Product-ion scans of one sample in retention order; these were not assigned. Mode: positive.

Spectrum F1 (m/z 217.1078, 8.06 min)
83.0623/20 | 150.9388/16 | 203.1312/17 | 203.2560/5 | 217.1049/100

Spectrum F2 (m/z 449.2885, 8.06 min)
90.9776/62 | 123.1165/22 | 133.0865/24 | 133.1072/21 | 158.9673/22 | 188.0565/16 | 231.2164/35 | 249.1801/13 | 250.8416/22 | 250.9015/18 | 315.2193/23 | 329.2369/14 | 348.2640/15 | 379.2762/18 | 381.2963/100 | 382.3042/37 | 382.3153/25 | 382.3560/7 | 383.3062/24 | 383.8947/8 | 384.3121/15 | 388.0353/11 | 391.8000/12 | 430.2659/11 | 447.3116/25 | 447.3713/34

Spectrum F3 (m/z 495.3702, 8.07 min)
90.9764/5 | 165.1308/6 | 183.1220/4 | 188.1001/6 | 226.9579/12 | 244.0979/5 | 249.1611/5 | 313.2666/6 | 314.2798/6 | 362.9179/11 | 363.2934/4 | 371.2301/7 | 379.2604/4 | 381.2790/17 | 381.7169/4 | 382.2784/5 | 383.7852/5 | 395.1632/4 | 395.2779/6 | 395.3214/5 | 396.3034/4 | 423.2858/6 | 437.3079/5 | 439.3412/5 | 465.3360/5 | 465.5592/9 | 468.8543/5 | 469.3371/4 | 472.1568/6 | 479.3191/4 | 491.8748/4 | 493.2875/4 | 493.3005/4 | 493.3157/7 | 493.8188/6 | 495.3650/100

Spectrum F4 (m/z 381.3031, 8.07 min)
93.0669/8 | 95.0860/9 | 97.1053/10 | 100.0773/10 | 107.0858/12 | 109.1020/5 | 121.0975/8 | 125.0962/6 | 135.1099/9 | 153.1645/10 | 181.1602/11 | 184.8903/8 | 189.9388/6 | 212.2424/9 | 219.2020/8 | 247.2422/11 | 251.0968/5 | 252.7773/7 | 280.2982/6 | 296.2867/7 | 303.2990/8 | 311.3091/9 | 315.2119/10 | 321.3130/16 | 337.7153/4 | 338.2275/5 | 338.3399/38 | 338.7401/6 | 339.3338/9 | 342.0300/4 | 342.3724/9 | 360.7374/4 | 379.2177/8 | 379.2953/7 | 379.3379/11 | 381.3004/100

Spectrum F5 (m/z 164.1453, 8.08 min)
119.9701/4 | 135.1018/12 | 148.1085/11 | 149.1178/9 | 164.1416/100

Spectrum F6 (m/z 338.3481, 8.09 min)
96.0881/90 | 97.1013/71 | 123.1153/73 | 135.1145/58 | 161.1274/40 | 163.1446/48 | 164.1503/64 | 167.1729/8 | 200.9443/55 | 212.0395/42 | 254.2508/56 | 255.0511/61 | 305.3022/47 | 321.3151/100 | 323.2265/65 | 335.9292/13 | 336.7103/38

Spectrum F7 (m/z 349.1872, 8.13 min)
113.0600/11 | 151.0930/14 | 221.1188/14 | 239.0224/9 | 261.1905/1 | 282.8935/11 | 302.2086/7 | 306.2805/9 | 322.3259/13 | 328.7101/17 | 342.8002/3 | 346.1171/11 | 347.2250/11 | 349.1836/100

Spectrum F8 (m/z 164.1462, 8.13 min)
115.0537/6 | 164.1442/100

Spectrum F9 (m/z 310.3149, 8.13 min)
83.0895/39 | 97.0701/38 | 97.1034/24 | 100.0754/31 | 114.0887/33 | 133.1004/15 | 137.0871/13 | 143.1279/16 | 161.1302/24 | 167.8247/17 | 174.9397/27 | 175.0082/31 | 179.1741/27 | 184.1687/20 | 198.2258/27 | 228.2393/29 | 233.2212/36 | 243.9397/30 | 275.2899/30 | 293.2768/21 | 310.3147/100

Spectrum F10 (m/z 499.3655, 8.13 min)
121.0999/19 | 136.1252/16 | 146.0956/27 | 158.9638/38 | 158.9850/30 | 177.1211/26 | 187.0700/21 | 217.1123/22 | 226.9485/52 | 238.9117/26 | 245.1334/26 | 294.9458/23 | 295.0894/17 | 303.2578/28 | 339.2976/18 | 343.7257/26 | 362.9272/32 | 364.9230/22 | 366.1406/27 | 381.2848/16 | 424.3011/18 | 425.3307/18 | 430.8318/18 | 430.9133/22 | 439.3001/21 | 454.3772/24 | 455.3364/17 | 466.2988/18 | 466.8404/20 | 473.9755/25 | 482.3659/17 | 482.4055/21 | 496.3337/64 | 496.8390/43 | 497.3586/30 | 499.3604/100

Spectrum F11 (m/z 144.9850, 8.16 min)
103.9565/26 | 121.9676/100 | 122.9713/8 | 131.9631/41 | 144.9839/99

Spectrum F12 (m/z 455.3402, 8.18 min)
95.0885/2 | 109.1129/10 | 141.8338/9 | 150.1337/9 | 150.8271/1 | 165.1266/9 | 189.1644/5 | 191.1898/6 | 198.1397/8 | 245.2697/4 | 275.3240/1 | 385.1492/6 | 385.1765/7 | 385.2195/6 | 386.2475/8 | 395.3236/12 | 410.2049/8 | 410.9267/4 | 413.2726/11 | 414.2739/4 | 438.3513/7 | 448.0336/4 | 452.4042/8 | 452.8530/4 | 453.3656/9 | 455.3381/100

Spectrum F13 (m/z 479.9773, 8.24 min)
80.9501/37 | 208.8927/11 | 226.9453/13 | 227.9568/15 | 249.1488/16 | 256.9588/14 | 265.0449/15 | 419.2370/14 | 432.3409/11 | 439.3083/15 | 444.8401/12 | 460.3058/14 | 463.2396/12 | 477.2672/14 | 477.3528/8 | 477.8829/9 | 478.3485/11 | 479.9741/100

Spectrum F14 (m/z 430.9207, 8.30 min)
90.9819/21 | 158.9678/35 | 226.9512/100 | 294.9356/22 | 362.9348/17 | 385.3553/12 | 387.2524/17 | 390.2699/23 | 391.3519/12 | 409.2773/12 | 428.3617/19 | 428.4358/13 | 429.2594/12 | 429.3271/15

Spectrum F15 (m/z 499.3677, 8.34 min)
87.0691/15 | 90.9766/28 | 111.1174/23 | 115.1050/42 | 158.9666/75 | 183.0954/42 | 189.0515/33 | 225.0336/37 | 226.9547/100 | 237.0359/39 | 362.9197/47 | 375.2063/31 | 385.2845/60 | 407.2943/26 | 410.2840/28 | 413.2442/22 | 419.3839/34 | 423.3180/30 | 427.6695/15 | 430.9224/24 | 433.2603/18 | 433.3721/36 | 434.3235/66 | 435.1679/28 | 438.1831/34 | 455.2432/25 | 457.3220/23 | 479.3592/39 | 483.4332/15 | 495.3555/20 | 496.3615/52 | 496.8493/32 | 496.9735/18 | 497.3108/21 | 497.3542/52 | 497.8435/47

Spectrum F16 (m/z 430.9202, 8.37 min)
90.9778/38 | 158.9621/17 | 175.0504/19 | 176.9753/7 | 189.7719/14 | 201.1621/14 | 223.1271/22 | 226.9523/100 | 227.9510/16 | 228.9617/10 | 243.0517/16 | 267.2595/16 | 270.8766/15 | 294.9427/9 | 353.2777/15 | 362.9263/17 | 383.2794/14 | 388.3024/12 | 428.2831/5 | 429.2516/17 | 429.3217/30

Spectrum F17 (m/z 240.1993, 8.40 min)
98.0648/22 | 99.0428/19 | 121.1021/12 | 159.8822/11 | 181.1604/26 | 198.2231/18 | 222.1826/21 | 240.1965/100

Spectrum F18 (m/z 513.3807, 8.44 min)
173.1596/17 | 174.9319/11 | 177.1075/14 | 185.1369/15 | 226.9663/13 | 249.1583/11 | 252.0631/8 | 252.8822/10 | 261.1841/9 | 289.2453/19 | 311.0217/6 | 328.1799/8 | 336.9336/8 | 426.3821/8 | 427.2929/13 | 453.3575/10 | 462.7259/10 | 475.3110/6 | 479.2719/6 | 482.3092/13 | 510.8402/18 | 511.4110/7 | 513.3745/100

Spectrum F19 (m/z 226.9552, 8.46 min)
83.9171/12 | 90.9773/85 | 111.1175/19 | 112.1036/13 | 125.0988/21 | 143.9603/16 | 158.9675/100 | 159.0028/18 | 159.0982/9 | 163.1553/11 | 163.9621/14 | 184.9639/13 | 191.8008/14 | 211.1691/13 | 221.2790/5

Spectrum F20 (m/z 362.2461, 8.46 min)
90.9772/6 | 99.1242/7 | 158.9651/11 | 226.9512/24 | 228.9558/4 | 242.8813/2 | 321.1733/1 | 360.3259/4 | 362.2430/100

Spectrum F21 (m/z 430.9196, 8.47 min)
158.9642/62 | 169.1373/28 | 226.9545/100 | 227.9661/30 | 228.9649/19 | 243.2008/21 | 267.2727/18 | 270.8899/28 | 294.9286/29 | 362.9265/25 | 365.1003/29 | 365.2354/34 | 387.3111/23 | 429.2766/12 | 429.3178/37

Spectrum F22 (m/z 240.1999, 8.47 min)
95.0844/36 | 107.0849/28 | 123.1123/32 | 125.0955/31 | 128.1084/29 | 137.1280/37 | 216.0495/12 | 226.1458/34 | 240.1975/100

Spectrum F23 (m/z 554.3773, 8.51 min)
129.9827/25 | 158.9677/20 | 200.1333/34 | 211.0907/28 | 226.9577/24 | 319.2219/21 | 362.9343/21 | 372.9089/30 | 374.3091/20 | 381.3147/27 | 387.2838/34 | 421.2328/20 | 421.9111/23 | 454.9849/28 | 485.3480/29 | 489.4870/25 | 507.3296/29 | 510.8636/25 | 518.3217/35 | 518.8293/47 | 520.5261/25 | 521.3255/21 | 551.3904/77 | 551.5280/20 | 551.9020/28 | 552.0329/38 | 552.2667/31 | 552.3228/37 | 552.3994/45 | 552.6227/20 | 554.3694/100

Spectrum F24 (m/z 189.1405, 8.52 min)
130.9556/20 | 134.0990/10 | 148.1114/19 | 149.1183/17 | 149.9286/31 | 166.9676/18 | 189.1393/100

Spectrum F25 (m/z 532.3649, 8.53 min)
82.9482/14 | 90.9824/13 | 173.1729/14 | 181.0815/8 | 245.1366/9 | 247.1365/11 | 249.1178/12 | 298.9244/9 | 318.8059/12 | 326.9142/11 | 340.2960/13 | 341.3108/11 | 342.2924/10 | 343.3241/14 | 391.2928/14 | 395.7263/14 | 436.8598/8 | 465.3588/9 | 466.2436/7 | 485.5320/8 | 496.3310/12 | 499.3506/10 | 508.9759/17 | 529.1017/7 | 529.3735/10 | 529.8665/11 | 530.3589/14 | 532.3621/100

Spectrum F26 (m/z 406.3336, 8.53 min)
105.0740/6 | 111.1144/12 | 135.0062/14 | 153.8628/1 | 168.1449/9 | 218.9199/7 | 227.1016/1 | 251.0502/13 | 292.9570/12 | 330.1301/1 | 358.2329/8 | 360.3294/27 | 361.3299/18 | 364.7297/6 | 365.1023/3 | 381.9911/8 | 402.1140/4 | 402.1540/5 | 404.2560/14 | 404.4120/10 | 406.3298/100

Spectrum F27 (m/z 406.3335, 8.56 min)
123.1253/46 | 135.0105/39 | 184.8932/58 | 197.1764/36 | 200.9530/26 | 201.0433/42 | 201.9530/50 | 213.0407/37 | 220.9974/37 | 264.2646/35 | 270.9810/39 | 301.0679/73 | 357.3024/48 | 359.7405/14 | 360.3219/87 | 361.0818/32 | 361.3276/100 | 362.3346/36 | 372.2896/24 | 379.2104/13 | 397.4655/33 | 401.2876/24

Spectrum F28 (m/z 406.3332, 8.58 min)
184.8852/11 | 193.0234/10 | 223.0972/15 | 288.2375/13 | 290.9265/1 | 324.9252/14 | 332.0344/1 | 339.3453/6 | 358.7373/6 | 360.3154/24 | 360.3714/3 | 361.3262/15 | 361.7138/4 | 362.0583/3 | 362.3348/11 | 363.3394/3 | 384.7220/10 | 403.3436/5 | 404.2938/13 | 406.3285/100

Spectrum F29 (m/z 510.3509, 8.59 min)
195.1028/87 | 226.2503/84 | 229.1452/76 | 246.9516/57 | 263.8410/70 | 270.9091/76 | 276.1624/83 | 309.1537/54 | 313.8359/64 | 339.2463/56 | 341.3426/64 | 441.3297/84 | 443.3514/65 | 459.3883/56 | 466.8159/92 | 467.3695/54 | 468.3617/44 | 474.7991/78 | 482.7375/44 | 486.8390/89 | 487.8451/68 | 489.0987/49 | 501.3353/44 | 503.8249/52 | 507.3647/100 | 508.0865/73 | 508.3423/81

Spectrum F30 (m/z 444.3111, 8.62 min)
88.9929/7 | 106.9494/6 | 115.0351/10 | 121.1049/8 | 145.0997/7 | 150.1290/11 | 165.1678/8 | 185.1352/6 | 219.1387/11 | 226.9555/6 | 234.0225/8 | 235.2327/9 | 242.2220/10 | 249.1533/9 | 301.2250/7 | 315.2281/7 | 321.0604/10 | 336.1358/7 | 381.3452/6 | 381.3704/8 | 381.7125/9 | 382.3388/7 | 391.2195/9 | 403.2777/7 | 403.3457/7 | 409.3433/11 | 427.3383/8 | 428.3921/8 | 429.3442/8 | 434.7467/7 | 441.3571/7 | 442.3528/9 | 442.4365/7 | 444.3084/100

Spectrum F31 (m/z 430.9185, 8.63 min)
90.9895/25 | 140.9607/16 | 153.0818/20 | 155.1473/19 | 158.9635/31 | 159.0837/5 | 159.9635/20 | 160.8356/19 | 226.9539/100 | 227.9536/20 | 227.9790/8 | 243.1490/24 | 252.8803/14 | 262.0836/8 | 294.9409/15 | 307.6769/7 | 311.2936/9 | 340.3670/6 | 341.1054/4 | 362.9362/27 | 363.9371/16 | 365.1075/13 | 383.2071/7 | 383.2928/12 | 389.2852/12 | 415.2513/13 | 427.3053/19 | 429.2040/23 | 429.2576/11 | 429.2925/11 | 429.3205/18

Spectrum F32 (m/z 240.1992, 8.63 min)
90.9767/23 | 97.1000/16 | 102.1291/19 | 125.1126/18 | 128.1089/12 | 133.0873/22 | 143.1620/17 | 156.0609/2 | 158.9733/20 | 178.2146/2 | 181.1598/30 | 196.1309/22 | 200.1087/16 | 226.1317/18 | 240.1980/100

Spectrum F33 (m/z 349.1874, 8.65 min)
97.1020/8 | 111.1200/6 | 123.1216/5 | 186.1846/6 | 194.2013/5 | 233.1525/4 | 237.2485/2 | 243.9378/6 | 304.2649/6 | 307.2651/4 | 326.3382/6 | 344.9905/2 | 349.1859/100

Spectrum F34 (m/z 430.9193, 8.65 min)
90.9761/10 | 158.9653/40 | 159.9685/12 | 170.8973/9 | 182.8998/8 | 226.9533/100 | 227.9519/19 | 228.1112/6 | 261.1082/8 | 294.9446/12 | 311.2900/14 | 339.1527/6 | 386.8427/11 | 428.3591/10 | 429.3050/12 | 429.3523/8

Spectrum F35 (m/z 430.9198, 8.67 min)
90.9740/13 | 158.9653/42 | 173.0759/11 | 226.9525/100 | 227.2364/5 | 233.1516/14 | 240.2427/16 | 250.8767/13 | 281.1801/20 | 294.9389/12 | 311.2923/8 | 318.9301/16 | 362.2329/13 | 362.9226/16 | 365.0983/12 | 365.1249/13 | 368.3531/10 | 375.2027/8 | 383.3028/13 | 384.3010/5 | 385.9569/11 | 393.2943/19 | 428.2544/14 | 429.2271/11 | 429.2975/21

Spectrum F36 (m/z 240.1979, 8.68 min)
97.1035/13 | 125.1321/13 | 152.1076/36 | 181.1568/16 | 228.0352/13 | 240.1968/100

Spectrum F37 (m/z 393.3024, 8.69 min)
113.1329/11 | 114.1387/4 | 149.0244/97 | 149.0508/4 | 150.0259/15 | 167.0353/28 | 168.0371/8 | 279.1611/9 | 280.1608/4 | 391.2784/4 | 393.2983/100

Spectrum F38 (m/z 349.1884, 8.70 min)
90.9766/67 | 97.0995/36 | 113.1002/100 | 127.9168/46 | 137.9447/9 | 172.0275/9 | 242.2889/51 | 251.2360/57 | 264.2485/54 | 280.7586/71 | 291.1472/54 | 321.2942/68 | 321.3191/48 | 333.1959/54 | 333.3158/52 | 335.1751/26 | 347.1806/55 | 347.3920/17

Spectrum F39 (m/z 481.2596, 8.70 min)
171.0003/5 | 172.1110/5 | 189.0240/5 | 189.1198/5 | 226.9513/5 | 301.1391/17 | 302.1671/6 | 304.3124/4 | 402.7403/5 | 410.8606/4 | 413.2657/100 | 413.3331/6 | 413.7000/5 | 414.2703/22 | 415.2687/6 | 417.7795/4 | 431.2782/7 | 450.4194/5 | 461.3270/4 | 478.3182/5 | 478.8058/5 | 479.3242/6 | 481.2563/7

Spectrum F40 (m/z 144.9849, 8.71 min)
103.9566/24 | 121.9667/97 | 122.9672/5 | 123.9625/8 | 131.9622/46 | 144.9824/100

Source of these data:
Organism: Homo sapiens
MS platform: maXis
Extract: ethanol-water (1:1)
Time: 4 months after first collection (Time2)
Method: maXis Impact, ESI positive
Material: phone surface swab
Project: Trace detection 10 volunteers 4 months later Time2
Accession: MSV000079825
